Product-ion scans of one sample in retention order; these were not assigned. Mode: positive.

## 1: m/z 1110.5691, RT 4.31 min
163.061/0.10
429.304/0.12
576.391/0.29
577.394/0.15
636.411/0.45
637.414/0.15
1032.537/0.93
1033.540/0.45
1034.544/0.14
1048.531/0.10
1092.561/1.00
1093.563/0.77
1094.568/0.22
1108.552/0.16

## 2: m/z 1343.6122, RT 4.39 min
163.060/0.06
273.221/0.12
295.102/0.11
325.113/0.07
399.326/0.07
413.305/0.19
414.309/0.05
415.321/1.00
416.325/0.27
417.336/0.41
418.340/0.11
577.373/0.16
578.377/0.06
579.388/0.13

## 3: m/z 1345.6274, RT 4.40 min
163.060/0.04
273.222/0.03
295.103/0.07
325.113/0.04
413.306/0.02
415.321/1.00
416.325/0.30
417.334/0.13
418.338/0.03
577.374/0.19
578.378/0.07
579.387/0.04
739.427/0.03
1033.521/0.03

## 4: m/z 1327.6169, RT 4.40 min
145.049/0.05
163.060/0.09
181.122/0.06
295.102/0.10
325.114/0.07
397.311/0.06
415.321/1.00
416.324/0.28
417.336/0.35
418.340/0.08
577.374/0.15
578.378/0.06
579.390/0.14
709.417/0.06

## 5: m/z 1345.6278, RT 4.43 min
145.049/0.03
163.060/0.06
273.221/0.04
295.103/0.08
325.113/0.06
401.341/0.06
415.321/1.00
416.324/0.28
417.335/0.16
418.339/0.04
419.351/0.04
577.374/0.15
578.378/0.05
579.387/0.05

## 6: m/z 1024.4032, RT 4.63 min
84.045/0.19
120.080/0.47
129.065/0.31
136.075/1.00
137.076/0.17
163.039/0.58
175.108/0.25
195.081/0.24
212.103/0.29
240.098/0.60
241.101/0.19
279.098/0.31
318.144/0.20
519.193/0.19

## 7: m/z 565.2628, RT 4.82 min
147.042/0.40
153.018/0.57
273.076/1.00
274.080/0.13
275.082/0.07
295.058/0.19
311.022/0.11
323.043/0.07
329.035/0.19
347.044/0.51
365.052/0.48
519.246/0.08
521.269/0.07
563.246/0.13

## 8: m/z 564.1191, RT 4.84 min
147.045/0.22
153.017/0.31
273.075/1.00
274.078/0.19
295.059/0.30
305.035/0.05
311.021/0.11
323.045/0.06
329.034/0.17
330.037/0.07
347.043/0.45
348.046/0.09
365.054/0.32
519.258/0.06

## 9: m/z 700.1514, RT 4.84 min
147.044/0.13
153.018/0.21
273.077/1.00
274.081/0.26
329.036/0.08
347.045/0.26
348.048/0.05
365.053/0.24
366.064/0.05
541.083/0.05
559.094/0.05
583.094/0.06
601.106/0.19
602.104/0.08

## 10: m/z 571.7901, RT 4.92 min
145.050/0.10
149.098/0.11
161.134/0.16
255.213/0.15
457.207/0.42
457.707/0.17
458.208/0.11
502.389/0.09
513.245/0.09
518.758/0.10
519.250/0.14
527.762/1.00
528.265/0.59
571.793/0.11

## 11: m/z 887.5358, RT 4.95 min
145.046/0.03
225.122/0.03
279.237/0.03
515.293/0.03
532.326/0.04
722.449/0.03
887.535/1.00

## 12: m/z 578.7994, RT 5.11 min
145.049/0.13
161.131/0.15
255.211/0.11
273.224/0.12
414.332/0.11
457.209/0.40
457.708/0.30
519.259/0.10
527.764/1.00
528.266/0.63
528.766/0.26
536.373/0.09
576.387/0.18
578.797/0.10

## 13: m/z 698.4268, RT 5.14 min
149.096/0.09
161.134/0.07
184.075/0.10
255.211/0.20
435.271/0.15
536.335/0.06
547.365/0.12
558.370/0.06
559.378/0.06
576.391/1.00
577.393/0.37
578.397/0.11
680.421/0.06
698.426/0.52

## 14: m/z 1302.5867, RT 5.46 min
165.090/0.04
1302.589/1.00

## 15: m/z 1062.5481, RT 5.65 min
98.098/0.07
145.046/0.08
163.060/0.10
255.211/0.19
273.222/0.91
274.225/0.11
295.105/0.07
325.111/0.06
435.281/0.06
444.347/1.00
445.350/0.29
446.359/0.06
606.403/0.16
607.401/0.17

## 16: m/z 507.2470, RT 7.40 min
124.937/0.14
142.948/0.05
170.980/0.53
198.975/0.03
205.024/0.02
227.002/0.11
325.214/0.07
461.205/0.17
462.208/0.06
479.218/0.05
507.247/1.00

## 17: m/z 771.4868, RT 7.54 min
304.264/0.09
771.486/1.00

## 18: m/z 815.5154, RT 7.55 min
631.565/0.03
815.514/1.00

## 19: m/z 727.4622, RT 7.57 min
727.290/0.01
727.460/1.00

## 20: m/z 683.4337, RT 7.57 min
507.247/0.02
683.435/1.00

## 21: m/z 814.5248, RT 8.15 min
184.074/1.00
519.264/0.08
631.562/0.10
632.569/0.05
814.527/0.22

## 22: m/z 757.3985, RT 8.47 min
184.074/0.67
185.078/0.07
269.096/0.08
511.288/0.24
512.294/0.06
757.399/1.00

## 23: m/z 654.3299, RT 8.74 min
337.024/0.11
393.085/0.18
394.090/0.03
469.117/0.05
525.182/0.20
526.191/0.08
581.244/1.00
582.246/0.24
583.247/0.04
637.305/0.83
638.307/0.31
639.307/0.07

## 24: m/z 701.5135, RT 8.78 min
95.086/0.03
183.043/0.04
239.237/0.05
263.231/0.05
313.277/0.07
337.273/0.05
575.502/0.46
576.505/0.26
577.508/0.06
659.286/1.00
660.292/0.27
661.292/0.08
677.296/0.03

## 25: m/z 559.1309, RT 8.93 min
357.068/0.08
559.130/1.00

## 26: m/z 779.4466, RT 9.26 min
146.981/0.06
148.998/0.08
184.073/0.09
317.172/0.09
335.186/0.05
635.425/0.06
653.439/1.00
654.446/0.38
655.452/0.07
721.476/0.07
776.558/0.05
777.531/0.10
779.449/0.69

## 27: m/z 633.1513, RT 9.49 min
73.048/0.02
223.064/0.03
300.066/0.02
301.059/0.02
356.073/0.02
357.064/0.03
633.150/1.00

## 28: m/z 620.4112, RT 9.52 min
331.955/0.12
351.960/0.09
373.964/0.08
393.966/0.15
413.975/0.18
415.973/0.14
455.988/0.13
457.984/0.11
475.993/0.26
477.988/0.28
540.006/1.00
541.007/0.20
558.016/0.32
620.411/0.34

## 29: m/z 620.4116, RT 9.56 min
289.945/0.08
329.960/0.06
331.952/0.07
393.973/0.28
413.978/0.13
415.974/0.14
455.986/0.13
457.984/0.06
475.992/0.23
477.989/0.34
478.992/0.06
540.005/1.00
541.007/0.11
558.014/0.38

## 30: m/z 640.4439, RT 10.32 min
639.442/0.05
640.445/1.00

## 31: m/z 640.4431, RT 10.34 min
639.941/0.05
640.445/1.00

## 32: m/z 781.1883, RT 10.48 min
148.993/0.02
184.072/0.01
216.922/0.03
317.877/0.01
355.072/0.05
357.070/0.02
360.034/0.03
777.546/0.02
779.550/0.01
781.186/1.00

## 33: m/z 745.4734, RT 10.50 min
148.998/0.20
301.214/0.07
325.209/0.05
443.253/0.10
467.260/0.13
489.236/0.15
490.240/0.06
601.514/0.05
621.489/0.15
622.485/0.05
623.502/0.14
742.490/0.06
743.461/0.16
745.477/1.00

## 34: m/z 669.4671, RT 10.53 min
226.952/0.05
667.470/0.05
669.469/1.00

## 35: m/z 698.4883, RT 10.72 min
95.085/0.07
148.996/0.05
184.891/0.09
239.245/0.07
263.234/0.05
317.880/0.06
573.490/0.12
575.504/0.53
576.509/0.19
597.479/0.07
696.471/0.05
698.487/1.00

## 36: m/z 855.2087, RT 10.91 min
216.924/0.03
223.061/0.03
285.014/0.02
299.065/0.03
355.070/0.06
356.069/0.03
357.060/0.02
359.030/0.02
360.036/0.03
853.589/0.02
855.208/1.00

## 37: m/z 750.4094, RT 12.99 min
148.998/0.18
158.962/0.06
216.923/0.05
226.950/0.06
295.893/0.08
317.881/0.08
476.927/0.05
623.499/0.10
625.516/0.09
709.381/1.00
710.386/0.44
711.380/0.41
712.388/0.12
747.488/0.13

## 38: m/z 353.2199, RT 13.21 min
124.087/0.16
148.087/0.53
149.097/0.05
189.113/0.07
230.141/1.00
231.139/0.05

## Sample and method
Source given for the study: food metagenome
MS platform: maXis
Method: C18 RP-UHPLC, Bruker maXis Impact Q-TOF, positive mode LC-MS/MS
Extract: ethanol
Material: food and beverage
Dataset: Global Foodomics dataset 3500
